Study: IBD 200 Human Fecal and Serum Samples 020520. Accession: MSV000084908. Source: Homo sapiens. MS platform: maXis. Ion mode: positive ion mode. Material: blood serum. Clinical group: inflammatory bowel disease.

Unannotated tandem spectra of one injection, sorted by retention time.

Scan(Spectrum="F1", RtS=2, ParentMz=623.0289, peakList=[(623.0325,100),(540.0073,76),(477.9895,27),(558.0173,19),(475.9940,13),(393.9700,12),(455.9889,12),(541.0082,9),(415.9709,9),(413.9777,8)])

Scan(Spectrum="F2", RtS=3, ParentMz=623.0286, peakList=[(623.0323,100),(540.0054,78),(477.9904,30),(558.0168,25),(455.9870,14),(393.9705,13),(475.9938,11),(541.0092,9),(415.9744,9),(413.9765,7)])

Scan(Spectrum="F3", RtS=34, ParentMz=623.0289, peakList=[(623.0324,100),(540.0070,82),(477.9907,32),(558.0175,25),(393.9714,15),(475.9928,13),(455.9887,11),(541.0091,11),(415.9725,10),(413.9760,9)])

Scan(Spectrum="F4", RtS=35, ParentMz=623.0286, peakList=[(623.0320,100),(540.0049,66),(477.9896,23),(558.0176,20),(475.9955,15),(393.9703,13),(455.9889,12),(415.9742,10),(541.0073,9),(413.9780,9)])

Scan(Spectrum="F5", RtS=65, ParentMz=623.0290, peakList=[(623.0318,100),(540.0059,78),(477.9893,26),(558.0173,21),(393.9706,14),(415.9735,13),(475.9931,12),(541.0086,10),(413.9766,9),(455.9875,9)])

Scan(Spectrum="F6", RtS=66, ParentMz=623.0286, peakList=[(623.0320,100),(540.0064,72),(477.9899,30),(558.0169,28),(475.9944,18),(455.9881,14),(393.9701,14),(541.0092,10),(413.9766,9),(415.9749,9)])

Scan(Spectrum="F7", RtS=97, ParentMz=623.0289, peakList=[(623.0316,100),(540.0055,71),(558.0173,23),(477.9901,23),(475.9953,15),(455.9885,15),(393.9696,15),(415.9721,8),(413.9766,8),(541.0093,7)])

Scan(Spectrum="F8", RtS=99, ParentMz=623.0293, peakList=[(623.0313,100),(540.0063,84),(477.9906,25),(558.0164,21),(475.9951,12),(455.9890,12),(393.9695,10),(415.9732,9),(413.9767,9),(541.0081,8)])

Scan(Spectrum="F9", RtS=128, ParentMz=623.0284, peakList=[(623.0317,100),(540.0052,76),(477.9905,30),(558.0156,25),(475.9938,18),(393.9711,17),(455.9876,16),(413.9767,9),(541.0098,9),(415.9738,8)])

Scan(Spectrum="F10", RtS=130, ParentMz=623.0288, peakList=[(623.0320,100),(540.0068,71),(477.9884,29),(558.0172,24),(475.9931,15),(393.9714,14),(455.9879,11),(415.9718,8),(541.0093,8),(413.9778,7)])

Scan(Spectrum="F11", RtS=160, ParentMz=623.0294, peakList=[(623.0319,100),(540.0056,76),(477.9893,31),(558.0175,23),(393.9734,15),(475.9933,14),(455.9882,12),(415.9738,9),(541.0117,8),(413.9780,7)])

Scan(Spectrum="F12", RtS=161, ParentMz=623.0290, peakList=[(623.0325,100),(540.0072,75),(477.9908,27),(558.0171,24),(475.9953,17),(455.9880,15),(393.9719,11),(415.9738,9),(541.0095,9),(413.9801,8)])

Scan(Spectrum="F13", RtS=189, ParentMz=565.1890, peakList=[(565.1910,100),(491.6561,46),(492.1600,29),(120.0806,28),(483.1484,12),(492.6582,9),(482.6501,8),(557.1840,7),(440.2583,7),(518.0781,7)])

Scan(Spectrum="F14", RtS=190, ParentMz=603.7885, peakList=[(574.2922,100),(445.2524,76),(120.0821,67),(403.1584,58),(603.7896,56),(284.0862,47),(302.0964,46),(431.1625,42),(421.1734,39),(544.2410,37)])

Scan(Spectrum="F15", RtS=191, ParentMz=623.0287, peakList=[(623.0316,100),(540.0062,78),(477.9890,24),(558.0171,21),(475.9937,14),(455.9902,13),(393.9700,10),(415.9732,9),(541.0074,9),(413.9790,6)])

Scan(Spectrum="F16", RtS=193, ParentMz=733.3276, peakList=[(733.3328,100),(645.3308,41),(445.2512,32),(574.2940,30),(389.1297,23),(644.0115,20),(646.3347,15),(632.2980,12),(187.0741,10),(724.3245,10)])

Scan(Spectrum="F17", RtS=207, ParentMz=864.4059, peakList=[(864.4089,100),(376.1873,97),(418.1940,86),(489.2320,75),(576.2666,66),(447.2232,66),(263.1024,56),(690.3088,34),(633.2893,27),(747.3281,27)])

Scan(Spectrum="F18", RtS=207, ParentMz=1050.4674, peakList=[(1050.4727,100),(762.3301,11),(489.2333,10),(633.2866,9),(615.2794,5),(763.3346,5),(876.3739,4),(744.3182,4),(933.3918,3),(819.3446,3)])

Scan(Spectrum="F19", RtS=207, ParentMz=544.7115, peakList=[(544.7144,100),(535.7111,36),(480.1919,26),(495.1831,17),(486.1791,16),(480.6919,11),(430.6589,11),(536.2109,10),(486.6720,9),(487.1715,9)])

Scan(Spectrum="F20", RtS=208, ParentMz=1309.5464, peakList=[(1309.5492,100),(892.3735,5),(1021.4114,5),(821.3441,4),(822.3320,4),(708.2421,3),(921.3890,3),(1022.3890,2),(479.2675,2),(1078.4197,2)])

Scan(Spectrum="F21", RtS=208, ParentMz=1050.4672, peakList=[(1050.4708,100),(633.2991,10),(762.3287,9),(615.2879,9),(819.3504,7),(933.3974,6),(734.3326,5),(562.2508,5),(744.3179,4),(489.2325,4)])

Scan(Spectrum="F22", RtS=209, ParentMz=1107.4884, peakList=[(1107.4961,100),(690.3043,6),(644.0062,5),(691.9796,5)])

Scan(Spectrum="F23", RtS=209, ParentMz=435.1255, peakList=[(259.0944,100),(435.1248,32),(260.0988,14),(417.1121,7),(275.0966,7),(279.9882,5),(303.0901,5)])

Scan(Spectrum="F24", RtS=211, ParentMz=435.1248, peakList=[(259.0935,100),(260.1008,23),(435.1287,12),(294.9001,4),(331.0535,4),(151.0104,4),(214.9897,3),(263.8524,3),(348.2536,3)])

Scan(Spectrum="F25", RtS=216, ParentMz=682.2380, peakList=[(682.2408,100),(638.7229,17),(673.2374,16),(313.1229,11),(673.7324,9),(256.0935,9),(633.2843,8),(295.1011,7),(629.7058,6),(442.1609,6)])

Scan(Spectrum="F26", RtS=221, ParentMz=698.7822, peakList=[(177.0882,100),(120.0818,32),(324.1567,18),(235.1079,11),(121.0849,6),(644.0011,5),(207.1152,5),(611.2517,5),(268.1291,5),(645.7634,4)])

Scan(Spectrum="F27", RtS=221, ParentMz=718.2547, peakList=[(718.2612,100),(682.2431,8),(469.6691,6),(682.7506,5),(709.2473,4),(708.7592,4),(177.0878,3),(710.2570,3),(683.2337,3),(583.5051,2)])

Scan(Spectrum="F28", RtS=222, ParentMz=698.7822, peakList=[(177.0874,100),(120.0809,50),(324.1572,40),(235.1080,17),(497.1989,11),(178.0941,7),(498.1827,7),(644.0108,7),(528.2442,7),(611.2460,6)])

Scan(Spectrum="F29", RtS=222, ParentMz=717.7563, peakList=[(717.7599,100),(527.1776,11),(683.2424,8),(469.6664,6),(683.7464,6),(630.2233,6),(585.1999,5),(528.1960,4),(585.6843,4),(710.2485,4)])

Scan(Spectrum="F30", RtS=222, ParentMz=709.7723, peakList=[(177.0880,100),(120.0813,59),(644.0091,9),(534.6991,9),(550.2192,9),(240.1307,9),(709.7695,8),(382.1825,8),(121.0843,8),(548.7057,8)])

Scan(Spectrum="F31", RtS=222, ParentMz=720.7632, peakList=[(718.2538,100),(718.7515,60),(717.7584,52),(719.2549,29),(720.7633,21),(527.1772,8),(527.6734,7),(682.7323,7),(682.2374,6),(469.6591,6)])

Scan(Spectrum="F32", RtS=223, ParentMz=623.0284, peakList=[(623.0312,100),(540.0067,71),(477.9888,29),(558.0181,27),(475.9945,16),(393.9713,15),(455.9895,12),(413.9774,11),(415.9729,9),(541.0084,8)])

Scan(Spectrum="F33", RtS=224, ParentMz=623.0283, peakList=[(623.0318,100),(540.0056,73),(477.9908,25),(558.0146,24),(475.9936,16),(393.9711,11),(415.9730,11),(455.9902,10),(413.9763,9),(541.0099,9)])

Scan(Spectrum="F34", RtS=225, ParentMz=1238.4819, peakList=[(1073.4174,100),(1238.4978,78),(1074.4166,63),(869.3301,55),(740.2851,54),(926.3516,40),(870.3293,25),(741.2872,22),(1075.4214,21),(1045.4191,18)])

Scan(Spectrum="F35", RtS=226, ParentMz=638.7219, peakList=[(638.7249,100),(565.1896,23),(565.6940,10),(120.0812,8),(566.1943,5),(556.1891,4),(542.1835,4),(556.6833,3),(505.1633,3),(630.2142,3)])

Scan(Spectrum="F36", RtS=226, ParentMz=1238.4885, peakList=[(1073.4133,100),(1074.4199,67),(740.2859,61),(869.3259,60),(1238.4919,60),(926.3510,45),(870.3268,27),(741.2838,23),(1075.4263,22),(1045.4156,22)])

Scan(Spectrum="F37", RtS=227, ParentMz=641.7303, peakList=[(638.7241,100),(639.2242,71),(639.7269,35),(565.1905,18),(120.0814,10),(565.6888,9),(641.7318,9),(566.1904,9),(166.0876,8),(482.6610,6)])

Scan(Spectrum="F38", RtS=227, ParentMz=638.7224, peakList=[(638.7234,100),(565.1953,16),(120.0807,14),(602.0234,13),(566.1857,11),(565.6907,11),(482.6506,10),(542.1829,7),(542.6804,6),(505.6609,4)])

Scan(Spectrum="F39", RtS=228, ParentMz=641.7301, peakList=[(639.2184,100),(639.7266,92),(638.7237,82),(640.2223,36),(565.1907,34),(542.6839,20),(517.4161,18)])

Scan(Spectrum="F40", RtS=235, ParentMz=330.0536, peakList=[(311.0895,100),(162.0930,77),(218.0220,66),(202.0363,61),(161.0692,57),(214.0870,52),(98.9771,46),(255.1116,46),(135.0046,41),(170.0578,41)])

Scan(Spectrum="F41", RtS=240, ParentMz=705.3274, peakList=[(483.2057,100),(465.1954,80),(484.2087,28),(466.1982,21),(261.0811,8),(279.0918,7),(297.1022,5),(485.2094,5),(467.1993,4),(447.1849,3)])

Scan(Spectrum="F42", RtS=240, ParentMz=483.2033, peakList=[(261.0807,100),(279.0907,51),(465.1952,46),(243.0695,29),(297.1021,29),(233.0856,28),(215.0752,25),(173.0285,20),(252.0758,18),(270.0861,18)])

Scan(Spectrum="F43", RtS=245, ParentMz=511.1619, peakList=[(275.0597,100),(293.0703,74),(175.0443,15),(276.0628,15),(294.0732,13),(193.0539,8),(311.0799,8),(284.0656,3),(312.0845,2),(231.0698,2)])

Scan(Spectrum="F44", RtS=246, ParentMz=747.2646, peakList=[(511.1639,100),(275.0600,63),(293.0703,55),(512.1674,31),(276.0634,9),(294.0735,8),(513.1688,7),(311.0810,6),(281.0775,4)])

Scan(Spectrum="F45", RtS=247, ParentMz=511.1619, peakList=[(275.0598,100),(293.0703,76),(175.0441,15),(276.0636,15),(294.0735,13),(193.0539,8),(311.0800,7),(231.0696,2),(277.0591,2),(211.0652,2)])

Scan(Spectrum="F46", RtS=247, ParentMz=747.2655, peakList=[(511.1635,100),(293.0702,53),(275.0597,48),(512.1666,25),(294.0719,8),(513.1685,8),(311.0806,6),(276.0635,6),(303.0629,2),(281.0766,2)])

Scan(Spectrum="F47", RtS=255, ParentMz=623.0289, peakList=[(623.0321,100),(540.0060,84),(477.9900,34),(558.0168,25),(393.9719,13),(541.0074,12),(415.9731,12),(455.9884,12),(475.9957,11),(413.9791,11)])

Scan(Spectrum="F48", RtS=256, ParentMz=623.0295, peakList=[(623.0317,100),(540.0052,76),(477.9893,28),(558.0170,27),(393.9707,14),(475.9933,13),(541.0111,12),(455.9866,12),(413.9792,7),(415.9763,6)])

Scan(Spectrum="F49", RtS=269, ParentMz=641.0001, peakList=[(602.0234,100),(566.2628,40)])

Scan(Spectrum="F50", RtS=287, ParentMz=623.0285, peakList=[(623.0310,100),(540.0073,76),(477.9878,26),(558.0172,26),(455.9863,14),(393.9702,13),(475.9954,13),(415.9726,11),(541.0123,11),(413.9769,7)])

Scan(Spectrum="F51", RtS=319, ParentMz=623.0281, peakList=[(623.0323,100),(540.0056,82),(477.9899,34),(558.0135,25),(475.9951,15),(393.9719,14),(455.9868,13),(413.9785,10),(541.0078,8),(415.9731,7)])

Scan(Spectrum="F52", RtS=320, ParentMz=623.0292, peakList=[(623.0315,100),(540.0064,73),(477.9887,35),(558.0164,24),(475.9929,14),(393.9742,14),(455.9869,12),(541.0092,9),(331.9554,7),(415.9752,6)])

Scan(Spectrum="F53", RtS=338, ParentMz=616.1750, peakList=[(616.1771,100),(557.1628,34),(558.1695,10),(614.1894,7),(558.0201,5),(540.0034,5),(476.0004,5),(288.9219,4),(498.1316,3),(457.9855,2)])

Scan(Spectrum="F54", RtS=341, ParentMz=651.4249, peakList=[(651.4319,100),(99.9873,5),(547.6607,5)])

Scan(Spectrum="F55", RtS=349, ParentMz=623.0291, peakList=[(623.0305,100),(540.0081,87),(477.9906,27),(558.0167,23),(455.9865,14),(475.9945,12),(393.9709,12),(413.9783,8),(541.0096,6),(331.9618,5)])

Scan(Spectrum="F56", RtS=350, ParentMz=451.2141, peakList=[(245.0860,100),(215.0755,70),(233.0858,70),(263.0961,66),(451.2146,66),(251.0958,63),(281.1070,46),(299.1165,44),(231.0708,41),(249.0804,25)])

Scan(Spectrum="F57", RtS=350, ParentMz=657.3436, peakList=[(469.2262,100),(451.2161,66),(470.2299,27),(452.2200,19),(245.0856,9),(299.1175,8),(263.0965,7),(471.2325,5),(281.1064,5),(453.2206,3)])

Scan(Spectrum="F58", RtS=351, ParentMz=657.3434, peakList=[(469.2260,100),(451.2161,66),(470.2302,29),(452.2190,21),(245.0857,9),(263.0958,7),(299.1175,5),(471.2323,5),(281.1073,4),(453.2206,3)])

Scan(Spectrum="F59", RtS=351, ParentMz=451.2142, peakList=[(245.0855,100),(263.0963,69),(233.0849,65),(215.0751,58),(451.2152,55),(281.1052,44),(251.0968,44),(299.1187,33),(231.0710,30),(249.0800,27)])

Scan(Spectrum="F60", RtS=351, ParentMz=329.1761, peakList=[(245.0850,100),(263.0961,85),(299.1178,58),(233.0851,42),(291.0921,41),(281.1084,38),(161.1351,36),(309.1005,33),(215.0773,26),(251.0997,22)])

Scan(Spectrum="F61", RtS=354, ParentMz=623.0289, peakList=[(623.0306,100),(540.0062,67),(477.9915,22),(558.0139,18),(393.9714,16),(475.9937,14),(541.0124,12),(415.9746,9),(455.9861,8),(413.9748,7)])

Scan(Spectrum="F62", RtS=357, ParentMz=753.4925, peakList=[(184.0740,100),(753.4993,55),(229.0878,3),(528.7770,3)])

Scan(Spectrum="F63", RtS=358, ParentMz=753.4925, peakList=[(184.0738,100),(753.4979,95),(185.0763,4)])

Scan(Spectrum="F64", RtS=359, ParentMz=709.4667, peakList=[(709.4673,100),(421.1042,3),(615.2518,3),(151.0170,3),(337.2026,3)])

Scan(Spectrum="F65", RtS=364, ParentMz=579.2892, peakList=[(577.3920,100),(104.1059,9),(155.0135,8),(98.9853,5),(245.2278,5),(264.2444,5),(532.2695,4),(414.4502,4)])

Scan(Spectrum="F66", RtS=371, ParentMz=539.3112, peakList=[(483.2468,100),(146.9816,42),(184.0741,29),(337.2737,29),(484.2517,15),(539.3168,8),(86.0980,6),(338.2807,6),(359.2542,6),(104.1070,4)])

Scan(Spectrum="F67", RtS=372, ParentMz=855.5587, peakList=[(855.5597,100),(570.8954,5),(157.0864,5)])

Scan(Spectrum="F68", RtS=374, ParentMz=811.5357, peakList=[(184.0744,100),(811.5369,51),(185.0792,10),(104.1077,3),(146.9835,3),(684.1451,2),(125.0002,2)])

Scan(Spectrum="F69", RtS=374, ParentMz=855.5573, peakList=[(855.5653,100),(104.1074,37),(542.3155,11),(133.0860,6),(544.3212,5),(543.3564,5),(690.1426,5)])

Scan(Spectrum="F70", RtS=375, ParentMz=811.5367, peakList=[(184.0740,100),(104.1078,63),(811.5372,54),(542.3220,37),(483.2471,16),(520.3361,11),(484.2623,5),(808.5818,5),(543.3256,5),(566.3273,5)])

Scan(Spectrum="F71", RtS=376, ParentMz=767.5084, peakList=[(767.5109,100),(104.1082,45),(184.0738,22),(542.3220,10),(506.7448,8),(521.3506,6),(338.2120,4),(483.2545,4),(507.7331,4),(105.1081,4)])

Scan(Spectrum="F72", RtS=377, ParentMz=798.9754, peakList=[(542.3221,100),(798.9800,43),(104.1075,38),(543.3257,23),(483.2502,12),(520.3367,9),(539.3151,8),(566.3196,6),(521.3461,5),(540.3179,4)])

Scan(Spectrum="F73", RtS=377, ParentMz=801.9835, peakList=[(542.3226,100),(104.1083,58),(543.3242,36),(520.3412,27),(799.4863,23),(798.9755,23),(799.9785,15),(544.3359,11),(566.3237,11),(483.2457,10)])

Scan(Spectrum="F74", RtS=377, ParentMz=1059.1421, peakList=[(542.3219,100),(104.1074,87),(520.3388,33),(544.3334,31),(543.3238,31),(566.3213,14),(1039.6971,6),(1041.6823,6),(568.3386,5)])

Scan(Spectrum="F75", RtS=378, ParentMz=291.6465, peakList=[(184.0735,100),(104.1077,56),(162.9474,51),(112.9918,46),(125.0007,27),(192.9585,23),(136.9315,23),(180.9581,22),(86.0982,22),(210.9684,15)])

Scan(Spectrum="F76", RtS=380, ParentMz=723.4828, peakList=[(723.4848,100),(184.0738,13),(146.9824,6),(518.3258,5),(661.0692,5),(104.1098,5),(617.9471,5),(561.1577,4),(346.9379,4)])

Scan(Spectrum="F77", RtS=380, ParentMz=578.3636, peakList=[(578.3647,100),(518.3231,49),(104.1091,30),(459.2549,20),(534.2845,17),(482.7347,16),(295.1981,13),(240.0993,13),(576.2764,11),(478.2524,11)])

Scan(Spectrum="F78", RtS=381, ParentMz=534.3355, peakList=[(534.3361,100),(532.3422,9),(104.1089,8),(531.3341,7),(482.7461,5),(87.0842,4),(430.1028,4),(134.0930,4),(46.0231,4),(418.0200,3)])

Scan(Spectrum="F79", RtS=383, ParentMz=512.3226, peakList=[(512.3245,100),(509.8195,10),(104.1095,5),(133.0870,4),(509.3207,3),(337.2726,3),(337.2076,3)])

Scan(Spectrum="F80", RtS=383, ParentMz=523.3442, peakList=[(184.0748,100),(520.3395,82),(104.1078,38),(521.3459,35),(502.3339,13),(185.0791,11),(337.2748,10),(105.1109,10),(503.3241,6),(86.0975,5)])

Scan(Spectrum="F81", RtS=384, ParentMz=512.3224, peakList=[(512.3262,100),(104.1074,7),(509.8127,5),(510.3160,5),(103.0787,5),(459.2737,4),(489.9790,4),(185.0764,4),(324.9059,3)])

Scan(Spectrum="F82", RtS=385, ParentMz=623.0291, peakList=[(623.0325,100),(540.0067,68),(477.9898,31),(558.0141,18),(393.9709,14),(475.9948,13),(541.0056,11),(455.9895,10),(413.9797,7),(331.9543,6)])

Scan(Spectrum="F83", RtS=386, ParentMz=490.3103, peakList=[(490.3116,100),(487.3047,9),(410.9629,4),(131.0078,4),(459.8553,4),(319.1114,4),(358.3630,3)])

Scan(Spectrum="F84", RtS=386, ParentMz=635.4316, peakList=[(635.4337,100),(104.1075,20),(475.2116,8),(518.3190,8),(459.2415,7),(184.0789,6),(105.1086,6),(193.1173,5),(203.0124,4)])

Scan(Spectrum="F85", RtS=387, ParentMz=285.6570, peakList=[(184.0744,100),(112.9921,46),(104.1075,36),(162.9474,31),(131.0021,20),(136.9311,18),(192.9595,17),(86.0985,16),(125.0002,15),(180.9583,15)])

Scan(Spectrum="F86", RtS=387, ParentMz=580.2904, peakList=[(104.1073,100),(478.2662,22),(162.9469,18),(419.1870,18),(534.2839,17),(459.2500,16),(236.9872,16),(482.7372,16),(431.1867,15),(460.2509,15)])

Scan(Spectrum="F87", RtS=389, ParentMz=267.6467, peakList=[(184.0741,100),(104.1078,76),(112.9923,65),(162.9477,45),(136.9307,28),(118.9219,26),(192.9586,25),(86.0983,21),(124.9998,20),(131.0029,19)])

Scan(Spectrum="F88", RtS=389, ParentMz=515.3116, peakList=[(459.2484,100),(104.1076,52),(460.2550,12),(515.3116,10),(478.3303,7),(313.2747,6),(485.7760,4),(146.9827,4),(479.3347,3),(105.1111,2)])

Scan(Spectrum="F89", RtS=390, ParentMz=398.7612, peakList=[(337.2053,100),(319.1945,78),(320.1995,23),(338.2079,21),(163.0167,16),(379.3146,16),(339.2074,15),(184.0756,12),(295.1954,9),(86.0997,6)])

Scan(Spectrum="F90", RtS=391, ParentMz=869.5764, peakList=[(869.5821,100),(104.1074,40),(568.3301,7),(594.3668,6),(588.2990,6),(543.5953,5)])

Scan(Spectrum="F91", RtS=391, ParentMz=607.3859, peakList=[(607.3854,100),(104.1074,20),(544.3374,11),(504.2731,9),(560.3056,9),(478.3292,7),(604.3676,6),(145.1231,6),(465.9714,5),(477.2603,5)])

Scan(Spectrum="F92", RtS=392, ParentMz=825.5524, peakList=[(825.5543,100),(104.1068,14),(184.0763,6),(502.3503,5),(659.7832,4),(101.0938,4),(478.3377,4),(544.3399,4)])

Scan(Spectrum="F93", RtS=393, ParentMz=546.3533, peakList=[(184.0741,100),(339.2900,25),(146.9825,24),(104.1085,22),(485.2658,21),(546.3544,17),(125.0014,10),(544.3401,9),(185.0779,6),(340.2835,6)])

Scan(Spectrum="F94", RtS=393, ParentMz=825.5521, peakList=[(825.5526,100),(184.0731,8),(503.3358,3),(365.3044,3)])

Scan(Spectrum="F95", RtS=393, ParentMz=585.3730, peakList=[(585.3712,100),(133.0867,9),(583.3489,8),(518.3203,5),(89.0610,4),(327.2971,4),(519.9836,4),(548.9693,4),(519.3225,4),(71.0862,3)])

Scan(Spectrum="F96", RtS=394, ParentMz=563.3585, peakList=[(563.3586,100),(133.0864,10),(161.1192,8),(560.8456,8),(147.1019,6),(516.0629,5),(103.0748,5),(184.0773,5)])

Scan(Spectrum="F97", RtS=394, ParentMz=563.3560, peakList=[(563.3571,100),(518.2486,9),(560.8521,7),(560.3521,6),(475.2112,5),(457.2048,5),(159.1365,5),(103.0800,4),(561.1400,4),(543.3629,4)])

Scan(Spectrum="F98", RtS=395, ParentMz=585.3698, peakList=[(585.3713,100),(582.3659,4),(583.2541,3),(312.2071,3),(262.9212,3),(525.1895,3)])

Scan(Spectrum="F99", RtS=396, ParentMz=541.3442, peakList=[(485.2667,100),(541.3486,62),(104.1081,41),(486.2674,15),(86.0980,7),(133.0885,5),(105.1106,4),(339.2942,4),(146.9797,4),(511.7939,3)])

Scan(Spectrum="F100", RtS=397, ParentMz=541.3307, peakList=[(485.2670,100),(104.1084,69),(541.3389,27),(486.2687,16),(504.3452,7),(339.2911,7),(86.0980,6),(511.7925,4),(146.9846,3),(512.3060,3)])
